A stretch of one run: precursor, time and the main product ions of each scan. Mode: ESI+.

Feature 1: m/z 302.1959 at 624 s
58.010/0.338
81.104/0.631
83.990/0.447
85.107/0.373
98.996/0.858
102.071/0.733
103.089/0.460
121.083/0.349
123.038/0.979
133.054/0.374
135.061/0.283
143.016/0.436
145.090/0.439
147.022/0.251
159.016/0.361
175.140/0.260
184.100/0.492
201.968/1.000
203.081/0.288
243.162/0.377
257.127/0.271
285.173/0.797

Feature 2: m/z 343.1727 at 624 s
56.987/0.295
72.994/0.444
81.068/0.278
85.059/0.609
86.092/0.186
91.038/0.516
97.034/0.178
98.984/0.180
102.093/0.185
105.084/0.608
123.115/0.637
143.084/0.179
145.100/0.273
163.052/1.000
177.159/0.194
179.070/0.310
202.072/0.641
211.065/0.184
216.044/0.242
283.114/0.182
301.108/0.239
325.349/0.281

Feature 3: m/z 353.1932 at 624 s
56.927/0.166
81.031/0.102
83.042/0.126
97.048/0.133
98.995/0.204
108.923/0.148
111.136/0.118
123.096/0.378
143.151/0.122
164.945/0.378
173.116/0.118
179.125/0.120
181.099/0.103
189.048/1.000
193.080/0.167
202.187/0.111
212.008/0.128
213.019/0.124
221.058/0.149
279.237/0.169
293.230/0.104
335.247/0.317

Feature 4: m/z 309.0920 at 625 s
56.914/0.145
58.988/1.000
81.054/0.058
83.062/0.053
97.057/0.046
109.041/0.079
111.062/0.052
117.048/0.111
121.163/0.066
122.966/0.516
130.943/0.040
133.067/0.040
137.131/0.055
145.059/0.073
207.015/0.071
213.073/0.058
249.159/0.064
251.097/0.045
263.123/0.059
273.128/0.051
281.152/0.038
291.210/0.067

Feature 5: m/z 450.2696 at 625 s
56.920/0.041
81.017/0.040
97.103/0.044
99.052/0.053
102.052/0.060
118.987/0.039
123.076/0.040
134.079/0.033
141.072/0.033
180.845/0.032
184.115/0.036
202.100/0.050
217.104/0.034
285.175/0.033
336.928/0.235
337.359/0.078
338.027/0.596
354.860/0.050
393.054/0.224
394.138/1.000
414.191/0.109
415.187/0.061

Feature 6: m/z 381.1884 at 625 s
56.948/0.223
81.041/0.199
83.002/0.254
99.111/0.203
101.999/0.284
123.149/0.806
142.967/0.328
165.056/1.000
193.078/0.370
202.053/0.496
217.033/0.785
222.953/0.202
232.921/0.193
246.124/0.209
285.006/0.228
307.017/0.297
318.172/0.208
321.321/0.224
335.039/0.376
345.390/0.199
353.248/0.191
363.241/0.904

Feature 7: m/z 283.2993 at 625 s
54.915/0.111
88.027/0.364
142.046/1.000

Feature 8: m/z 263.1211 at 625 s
81.050/0.038
83.031/0.053
95.017/0.051
118.983/0.035
121.054/0.035
122.995/0.051
133.023/0.047
149.024/0.031
159.103/0.032
162.933/0.206
163.978/0.243
164.988/0.217
179.078/0.032
203.041/0.057
221.133/1.000
245.063/0.091

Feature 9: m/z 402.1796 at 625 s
72.976/0.098
99.089/1.000
100.045/0.366
123.088/0.137
149.062/0.177
149.970/0.143
167.051/0.172
171.096/0.203
184.896/0.117
221.137/0.213
222.118/0.303
225.029/0.556
226.063/0.585
228.056/0.154
239.171/0.232
240.100/0.435
295.080/0.149
295.984/0.608
299.085/0.107
299.926/0.163
314.123/0.231
385.224/0.107

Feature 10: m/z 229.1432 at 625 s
54.957/0.117
57.012/0.048
66.953/0.042
69.040/0.156
81.090/0.038
82.047/0.034
83.109/0.074
88.024/0.085
96.072/0.081
97.128/0.046
100.106/1.000
101.110/0.031
108.027/0.180
110.078/0.069
114.031/0.139
114.969/0.062
121.053/0.052
123.110/0.035
133.169/0.035
173.060/0.046
201.088/0.033
210.977/0.037

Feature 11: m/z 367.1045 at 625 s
58.964/0.055
85.007/0.040
123.057/0.063
165.073/0.031
180.972/0.031
203.070/1.000
226.063/0.167
244.015/0.272
307.155/0.040
348.798/0.034
349.269/0.058

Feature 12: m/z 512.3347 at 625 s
85.981/0.077
101.022/0.062
104.128/0.661
122.947/0.061
184.066/1.000
342.926/0.035
476.357/0.031
494.376/0.226
512.337/0.826

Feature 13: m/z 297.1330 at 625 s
54.960/0.164
57.044/0.299
68.939/0.140
81.082/0.257
82.972/0.185
84.928/0.170
98.995/0.165
105.099/0.148
109.126/0.255
111.036/0.196
115.060/0.151
123.061/0.233
133.087/1.000
134.099/0.972
164.959/0.417
166.124/0.418
167.080/0.580
227.022/0.496
228.080/0.680
229.915/0.145
280.170/0.382
283.971/0.385

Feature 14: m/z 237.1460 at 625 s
56.940/0.536
58.965/0.586
81.041/0.401
83.050/0.317
90.990/0.489
95.028/0.695
97.131/0.318
105.059/0.438
107.021/0.490
121.132/0.513
123.025/0.406
135.074/0.554
137.091/0.347
149.043/0.489
161.030/0.423
163.084/0.586
179.035/1.000
181.090/0.506
191.055/0.559
195.045/0.485
209.104/0.323
219.067/0.583

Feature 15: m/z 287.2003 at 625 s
54.942/0.077
57.007/0.113
69.005/0.154
85.019/0.077
96.966/0.096
98.973/0.316
109.056/0.167
111.106/0.169
112.955/0.144
121.046/0.098
123.119/0.101
125.090/0.087
134.893/0.207
136.098/0.105
143.111/0.077
160.988/0.121
201.049/0.566
202.122/1.000
209.216/0.093
227.285/0.079
241.190/0.084
269.051/0.144

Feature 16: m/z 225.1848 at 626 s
54.919/1.000
57.006/0.104
69.013/0.076
78.956/0.136
80.999/0.495
95.094/0.112
97.073/0.087
99.002/0.051
105.025/0.605
107.144/0.051
109.010/0.083
119.104/0.053
123.076/0.076
137.029/0.062
147.025/0.177
150.998/0.152
165.029/0.080
169.079/0.101
179.025/0.056
183.002/0.059
197.089/0.099
207.096/0.057

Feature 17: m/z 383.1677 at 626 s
66.988/0.399
80.937/0.351
82.904/0.295
95.042/0.611
109.042/0.723
121.073/0.684
123.156/0.946
137.129/0.726
149.122/0.293
180.958/0.384
183.160/0.395
203.068/1.000
208.966/0.310
216.202/0.387
219.048/0.490
242.050/0.577
295.094/0.423
309.387/0.319
323.067/0.351
325.116/0.304
327.155/0.341
365.335/0.695

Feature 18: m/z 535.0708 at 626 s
73.020/0.039
90.980/0.037
148.990/0.180
167.056/0.129
221.171/0.051
223.054/0.069
239.128/0.066
281.067/0.160
299.089/1.000
299.773/0.040
345.088/0.117
359.086/0.138
415.117/0.343
503.100/0.104

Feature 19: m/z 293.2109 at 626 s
56.996/0.156
58.955/0.136
81.006/0.213
85.091/0.092
101.054/1.000
102.047/0.314
111.056/0.086
121.079/0.143
123.127/0.498
142.957/0.135
144.986/0.144
148.973/0.224
177.116/0.126
193.052/0.153
202.149/0.336
219.084/0.142
233.096/0.110
237.024/0.137
247.014/0.087
257.013/0.085
275.004/0.111
275.308/0.085

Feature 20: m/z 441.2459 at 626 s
99.099/1.000
102.030/0.104
121.001/0.053
123.021/0.128
124.104/0.036
132.967/0.052
135.017/0.034
140.144/0.107
157.000/0.033
179.093/0.040
181.025/0.038
184.109/0.095
193.045/0.055
202.031/0.051
226.106/0.033
234.164/0.036
237.015/0.034
253.040/0.043
316.104/0.036
341.145/0.048
352.145/0.306
423.152/0.042

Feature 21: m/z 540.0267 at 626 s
74.005/0.407
108.013/0.489
123.111/1.000
127.142/0.341
137.048/0.441
202.232/0.810
225.220/0.442
241.270/0.508
291.051/0.470
291.686/0.496
301.067/0.733
315.701/0.395
325.687/0.374
326.251/0.665
360.001/0.489
362.989/0.375
418.959/0.758
476.353/0.462
490.163/0.512
522.260/0.870
528.140/0.419
531.120/0.503

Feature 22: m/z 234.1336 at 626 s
54.959/0.215
56.927/0.087
70.941/0.097
81.023/0.060
83.050/0.187
84.031/0.069
89.003/0.178
93.025/0.109
99.096/0.068
101.078/0.170
109.051/0.056
111.022/0.557
117.037/0.054
129.015/0.104
136.995/0.060
147.158/0.067
155.037/0.655
173.055/1.000
174.137/0.064
199.093/0.122
216.192/0.096
217.077/0.944

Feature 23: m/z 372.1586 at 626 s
56.988/0.142
71.014/0.179
73.006/0.406
74.038/0.174
91.113/0.399
101.064/0.344
101.989/0.146
111.041/0.515
112.058/0.172
123.066/0.143
129.026/0.596
130.078/0.256
147.069/0.281
148.018/0.199
169.003/0.134
176.039/1.000
216.135/0.155
285.068/0.224
285.812/0.339
286.125/0.390
302.137/0.192
356.164/0.313

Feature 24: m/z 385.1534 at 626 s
73.022/0.134
91.029/0.206
102.073/0.119
123.011/0.285
148.956/0.278
150.974/0.158
167.140/0.194
181.117/0.123
220.984/0.152
223.103/0.385
225.020/0.519
226.063/0.263
227.070/1.000
238.875/0.208
239.196/0.182
241.074/0.369
246.089/0.140
255.109/0.206
296.983/0.115
298.901/0.120
301.090/0.247
331.164/0.147

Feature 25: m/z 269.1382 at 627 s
55.968/0.089
56.967/0.281
68.935/0.120
69.905/0.078
70.892/0.160
81.055/0.174
83.023/0.121
99.025/1.000
100.046/0.575
106.996/0.099
109.074/0.108
121.013/0.090
135.123/0.123
138.090/0.339
152.939/0.079
158.041/0.439
169.999/0.114
196.196/0.147
210.079/0.252
235.162/0.112
252.117/0.152
253.176/0.096

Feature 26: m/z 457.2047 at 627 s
102.138/0.441
119.046/0.154
121.033/0.160
123.031/1.000
133.044/0.211
135.033/0.170
137.059/0.510
143.125/0.161
184.148/0.282
200.181/0.246
202.032/0.293
203.001/0.205
206.048/0.159
246.202/0.188
250.938/0.161
267.118/0.152
276.983/0.156
334.887/0.149
335.310/0.232
357.311/0.192
407.291/0.172
439.218/0.183

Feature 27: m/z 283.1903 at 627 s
54.975/0.107
142.010/1.000

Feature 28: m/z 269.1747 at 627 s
54.936/0.318
56.913/0.073
69.028/0.058
81.022/0.054
82.958/0.047
97.075/0.036
99.069/1.000
121.066/0.040
164.983/0.040
251.088/0.034

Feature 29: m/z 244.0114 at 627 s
54.924/0.094
68.944/0.512
73.034/0.090
83.000/0.141
84.013/0.119
96.981/0.085
99.010/0.187
100.934/0.074
102.003/0.172
109.064/0.094
111.042/0.066
115.144/1.000
118.958/0.070
146.982/0.066
151.033/0.090
159.909/0.079
162.022/0.287
187.151/0.074
189.023/0.088
204.019/0.067
218.066/0.149
228.254/0.114

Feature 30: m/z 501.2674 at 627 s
58.981/0.675
74.032/0.408
123.050/1.000
124.021/0.329
124.988/0.324
133.085/0.524
136.980/0.658
167.019/0.408
181.091/0.750
235.161/0.472
237.123/0.451
255.142/0.750
269.179/0.409
279.232/0.479
295.198/0.299
309.095/0.307
313.274/0.318
367.146/0.454
401.343/0.362
413.054/0.388
466.227/0.299
483.265/0.651

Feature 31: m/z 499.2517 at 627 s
84.024/0.367
102.043/0.640
123.078/1.000
123.986/0.256
137.023/0.347
183.076/0.242
184.061/0.253
184.985/0.268
193.039/0.253
216.076/0.744
217.029/0.293
285.124/0.477
298.347/0.280
309.214/0.279
311.174/0.249
324.257/0.303
350.988/0.261
369.154/0.421
383.216/0.370
391.679/0.322
392.173/0.530
481.216/0.255

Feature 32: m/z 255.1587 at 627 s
54.961/0.078
57.002/0.341
68.993/0.113
81.008/0.107
83.112/0.133
91.107/0.212
95.090/0.211
99.089/0.080
107.099/0.117
109.090/0.312
111.086/0.115
121.118/0.081
123.102/0.170
125.106/0.111
135.061/0.158
137.135/0.141
139.072/0.282
149.080/0.286
151.115/0.227
167.101/0.178
191.129/0.131
195.066/1.000

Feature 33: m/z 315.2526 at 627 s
56.905/0.317
71.030/0.230
81.094/0.423
84.993/0.288
91.020/0.602
92.063/0.426
93.078/0.178
95.020/0.173
102.123/0.478
121.060/0.505
123.103/0.339
139.014/1.000
148.977/0.779
149.975/0.207
151.054/0.335
185.020/0.201
187.100/0.324
202.116/0.188
203.061/0.800
225.050/0.194
226.052/0.461
255.142/0.184

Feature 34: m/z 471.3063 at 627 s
81.063/0.080
84.103/0.086
87.083/0.150
102.107/0.353
123.084/0.215
133.007/0.105
142.970/0.071
169.062/0.069
178.962/0.067
184.172/1.000
202.036/0.130
319.151/0.068
320.111/0.064
329.168/0.090
332.400/0.074
369.942/0.149
370.316/0.228
410.288/0.064
424.073/0.151
452.041/0.088
452.391/0.236
453.215/0.435

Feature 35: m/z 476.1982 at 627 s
123.150/0.545
148.968/0.580
166.955/0.433
169.164/0.299
184.088/0.305
202.042/0.432
222.912/0.672
226.113/0.340
227.105/0.492
228.006/0.432
241.000/0.636
242.114/0.456
297.076/0.399
297.876/0.367
298.177/0.380
299.840/0.422
301.116/0.629
301.726/0.329
302.151/0.447
372.081/1.000
411.695/0.513
461.265/0.403

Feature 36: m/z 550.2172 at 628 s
72.984/0.263
148.977/0.494
166.832/0.456
221.038/0.653
221.980/0.729
222.920/0.931
225.086/0.592
226.003/0.561
226.965/0.436
239.048/0.702
240.123/0.927
240.957/1.000
242.154/0.432
295.169/0.427
296.116/0.530
297.072/0.378
299.059/0.406
300.004/0.325
301.172/0.279
372.091/0.535
493.273/0.297
535.324/0.243

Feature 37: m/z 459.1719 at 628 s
90.992/0.153
102.051/0.197
123.033/0.716
132.960/0.220
144.943/0.172
148.942/0.513
159.088/0.198
166.942/0.349
168.073/0.287
202.181/0.135
216.090/0.756
221.092/0.284
222.095/0.198
224.981/0.539
226.046/0.443
239.034/0.504
240.042/0.281
246.109/1.000
296.079/0.146
299.088/0.286
300.063/0.338
360.168/0.370

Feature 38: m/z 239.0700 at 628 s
54.896/0.131
56.972/0.594
73.030/0.307
81.063/0.224
89.079/0.248
91.065/0.533
95.008/0.248
97.115/0.130
105.013/0.392
109.099/0.250
119.120/0.145
121.047/0.138
123.083/0.286
133.000/0.210
137.072/0.185
161.099/0.127
163.058/0.159
165.031/0.213
179.042/0.284
193.149/0.179
197.075/0.147
221.134/1.000

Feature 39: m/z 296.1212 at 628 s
56.925/0.152
57.923/0.036
59.012/0.060
72.979/0.205
74.050/0.098
86.970/0.082
91.055/0.216
92.010/0.055
94.936/0.032
121.128/0.036
210.069/0.037
222.071/0.065
225.032/0.423
226.121/1.000
227.109/0.104
228.004/0.147
236.224/0.045
239.993/0.045
250.160/0.047
253.093/0.067
278.042/0.108

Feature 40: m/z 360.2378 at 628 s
81.104/0.199
84.064/0.144
84.934/0.141
99.030/0.736
100.122/0.215
101.109/0.346
102.085/0.758
105.013/0.183
114.959/0.236
121.063/0.133
123.059/0.358
137.101/0.155
142.123/0.161
143.176/0.123
159.131/0.253
163.020/1.000
181.199/0.134
184.122/0.195
216.062/0.165
342.032/0.172
342.408/0.195
343.087/0.124

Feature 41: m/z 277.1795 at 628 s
56.953/0.110
149.022/1.000
219.091/0.069

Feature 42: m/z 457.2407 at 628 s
102.118/0.593
119.111/0.224
123.040/1.000
133.090/0.321
137.010/0.324
165.104/0.156
167.942/0.176
181.023/0.198
193.014/0.217
197.120/0.341
246.196/0.201
251.150/0.231
253.161/0.254
267.027/0.173
284.871/0.190
309.148/0.235
327.201/0.181
334.705/0.174
335.166/0.258
383.207/0.156
407.195/0.178
416.150/0.156

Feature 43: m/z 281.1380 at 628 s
56.900/0.386
69.096/0.163
71.053/0.160
73.021/0.268
81.061/0.221
91.043/0.277
95.110/0.300
107.112/0.174
111.141/0.177
115.069/0.237
117.096/1.000
121.125/0.160
123.139/0.239
133.046/0.204
135.004/0.203
149.919/0.169
151.005/0.218
162.985/0.659
163.935/0.348
164.970/0.538
235.130/0.177
266.953/0.601

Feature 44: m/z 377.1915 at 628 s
54.941/0.406
55.958/0.611
56.895/0.594
69.009/0.431
81.106/0.416
83.056/0.621
84.068/1.000
85.118/0.615
94.985/0.395
97.130/0.567
101.069/0.423
102.106/0.497
113.058/0.430
123.054/0.621
125.149/0.611
141.026/0.355
142.966/0.626
184.175/0.492
185.083/0.559
202.136/0.821
235.033/0.335
336.300/0.482

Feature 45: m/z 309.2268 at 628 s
56.985/0.082
59.042/0.031
69.027/0.033
71.090/0.037
72.997/0.174
83.109/0.045
91.077/0.156
95.081/0.055
97.075/0.035
111.053/0.032
123.056/0.050
147.034/0.054
149.062/0.035
177.100/0.030
221.068/0.697
224.981/0.366
227.084/0.042
237.130/0.037
239.101/1.000
251.125/0.071
265.110/0.044
293.095/0.075

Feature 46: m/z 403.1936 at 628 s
73.043/0.142
91.036/0.153
99.042/0.943
100.060/0.297
149.043/0.222
167.097/0.272
171.132/0.235
185.060/0.142
197.106/0.156
202.104/0.148
221.135/0.394
222.024/0.491
224.997/0.821
226.016/0.822
226.977/0.180
228.029/0.174
239.084/0.510
240.017/0.558
295.141/0.235
296.096/1.000
300.069/0.337
314.055/0.255

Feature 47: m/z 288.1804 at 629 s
56.953/0.402
73.941/1.000
84.991/0.646
86.092/0.342
95.121/0.418
99.937/0.227
108.955/0.257
112.146/0.304
135.031/0.277
145.113/0.228
148.888/0.233
152.879/0.306
169.056/0.390
196.956/0.424
201.967/0.364
202.877/0.366
203.190/0.286
228.162/0.227
242.091/0.226
253.059/0.289
270.262/0.554
270.990/0.312

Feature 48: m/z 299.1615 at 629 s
117.023/0.085
135.099/0.038
162.952/0.051
164.062/0.048
165.060/0.191
281.066/1.000

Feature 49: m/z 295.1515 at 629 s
56.977/0.235
73.024/0.225
81.068/0.036
85.001/0.037
91.036/0.259
95.056/0.044
123.115/0.061
137.117/0.034
149.114/0.031
175.093/0.031
193.056/0.035
221.137/0.073
225.032/1.000
226.965/0.187
249.151/0.054
277.049/0.042
295.153/0.124

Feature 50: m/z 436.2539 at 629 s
58.054/0.210
71.100/0.236
81.073/0.232
95.118/0.303
97.020/0.199
98.999/1.000
111.111/0.204
113.072/0.435
135.013/0.198
141.065/0.281
142.006/0.307
188.147/0.205
201.759/0.206
212.791/0.205
250.242/0.363
250.952/0.230
294.957/0.208
309.179/0.218
320.301/0.217
373.039/0.221
376.302/0.409
383.192/0.182

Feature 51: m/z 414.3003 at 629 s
76.068/0.457
81.047/0.308
102.061/1.000
106.963/0.301
109.116/0.376
124.115/0.473
133.116/0.788
133.966/0.430
147.036/0.373
161.097/0.329
175.210/0.445
184.030/0.378
193.155/0.360
199.246/0.332
202.087/0.813
203.086/0.342
214.000/0.292
215.089/0.708
321.259/0.365
334.751/0.485
339.104/0.311
370.011/0.351

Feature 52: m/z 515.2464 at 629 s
102.133/0.057
121.118/0.069
123.152/0.230
133.010/0.065
136.977/0.082
180.948/0.119
184.072/0.092
191.141/0.056
192.912/0.044
195.144/0.050
196.991/0.097
210.988/0.075
251.181/0.063
253.185/0.049
267.187/0.053
325.103/0.107
335.024/0.052
375.128/0.054
385.219/0.057
469.196/0.049
497.085/0.110
515.245/1.000

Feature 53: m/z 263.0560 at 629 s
57.051/0.044
109.141/0.035
119.029/0.032
123.119/0.054
133.083/0.036
148.989/0.031
162.999/0.137
163.948/0.249
165.072/0.138
174.980/0.038
203.077/0.055
217.085/0.053
221.102/1.000
245.153/0.066

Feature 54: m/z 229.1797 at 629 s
54.938/0.060
67.077/0.032
69.054/0.117
81.013/0.033
83.113/0.042
88.056/0.037
95.023/0.054
96.057/0.043
100.101/1.000
108.053/0.088
109.126/0.048
114.063/0.099
115.055/0.057

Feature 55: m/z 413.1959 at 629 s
56.972/0.117
85.075/0.225
111.037/0.273
119.072/0.295
123.004/0.374
129.052/0.205
133.027/1.000
142.911/0.119
202.230/0.126
210.126/0.126
215.064/0.120
255.101/0.130
267.164/0.182
280.999/0.119
284.313/0.115
301.042/0.258
311.072/0.164
313.072/0.121
352.873/0.139
354.190/0.117
367.140/0.187
395.060/0.222

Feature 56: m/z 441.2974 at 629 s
80.995/0.043
84.048/0.032
98.985/1.000
102.113/0.062
119.005/0.054
123.122/0.214
140.075/0.036
145.012/0.038
184.096/0.074
197.162/0.049
202.034/0.106
216.038/0.033
285.245/0.031
293.034/0.032
295.188/0.034
311.223/0.031
315.160/0.071
318.132/0.035
324.183/0.038
341.181/0.056
352.022/0.406
423.138/0.066

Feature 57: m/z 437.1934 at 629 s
81.078/0.256
84.103/0.207
98.922/0.139
102.001/0.261
123.118/1.000
143.047/0.378
156.161/0.155
184.141/0.522
202.086/0.668
216.155/0.461
227.160/0.150
246.071/0.139
265.092/0.270
284.260/0.414
285.143/0.222
317.864/0.137
334.736/0.181
346.178/0.276
365.924/0.219
391.729/0.194
406.898/0.213
419.234/0.161

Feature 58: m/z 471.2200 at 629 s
84.019/0.078
102.113/1.000
111.027/0.063
123.031/0.482
133.084/0.230
156.102/0.061
184.054/0.296
185.131/0.121
193.107/0.106
201.995/0.264
209.094/0.102
267.046/0.075
284.762/0.077
302.200/0.083
371.154/0.626
411.089/0.114
413.042/0.078
415.083/0.060
424.351/0.095
425.142/0.064
453.306/0.086
454.002/0.113

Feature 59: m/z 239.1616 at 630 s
44.904/0.374
54.986/0.113
56.988/0.436
69.014/0.131
72.972/0.257
81.112/0.152
89.003/0.222
91.064/0.599
97.006/0.126
105.018/0.305
109.047/0.125
120.943/0.149
123.045/0.224
133.110/0.230
160.988/0.193
163.015/0.112
164.968/0.108
179.177/0.154
182.914/0.101
193.033/0.207
211.186/0.100
221.220/1.000

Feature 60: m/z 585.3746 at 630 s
84.090/0.215
102.133/0.528
123.098/0.260
136.911/0.080
158.882/0.079
166.075/0.120
184.178/0.676
202.030/0.628
216.039/0.574
284.162/1.000
285.051/0.094
293.311/0.082
298.185/0.079
302.071/0.126
323.856/0.077
371.280/0.226
385.270/0.281
385.738/0.142
467.487/0.110
485.439/0.175
539.306/0.115
567.241/0.085

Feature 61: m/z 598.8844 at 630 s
80.969/0.399
84.095/0.354
102.053/1.000
123.088/0.996
184.139/0.965
202.196/0.852
246.011/0.335
285.097/0.390
325.965/0.509
335.203/0.456
368.308/0.324
376.259/0.394
446.207/0.342
448.293/0.780
468.223/0.384
476.732/0.656
485.348/0.555
486.426/0.304
490.031/0.290
526.420/0.555
548.976/0.310
585.896/0.320

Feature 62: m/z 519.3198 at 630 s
73.063/0.191
102.085/1.000
123.000/0.397
136.080/0.351
149.013/0.235
166.987/0.236
184.060/0.384
202.088/0.151
212.956/0.252
223.053/0.126
239.074/0.172
241.184/0.139
281.079/0.197
299.061/0.586
334.676/0.149
345.082/0.144
359.178/0.133
376.347/0.184
419.130/0.411
483.311/0.872
483.763/0.247
501.217/0.191

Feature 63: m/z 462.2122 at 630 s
72.987/0.134
91.006/0.117
123.111/0.033
133.115/0.156
146.988/0.073
149.053/0.122
167.008/0.090
184.215/0.035
223.108/0.031
224.986/0.062
298.155/0.052
341.047/0.185
343.011/0.042
359.031/1.000
429.105/0.381
445.081/0.043

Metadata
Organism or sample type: Homo sapiens
Instrument: Orbitrap Eclipse
Study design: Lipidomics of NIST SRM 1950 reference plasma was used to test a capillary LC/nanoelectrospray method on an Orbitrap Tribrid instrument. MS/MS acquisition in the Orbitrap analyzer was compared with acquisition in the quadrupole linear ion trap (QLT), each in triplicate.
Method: MS/MS in quadrupole linear ion trap
Material: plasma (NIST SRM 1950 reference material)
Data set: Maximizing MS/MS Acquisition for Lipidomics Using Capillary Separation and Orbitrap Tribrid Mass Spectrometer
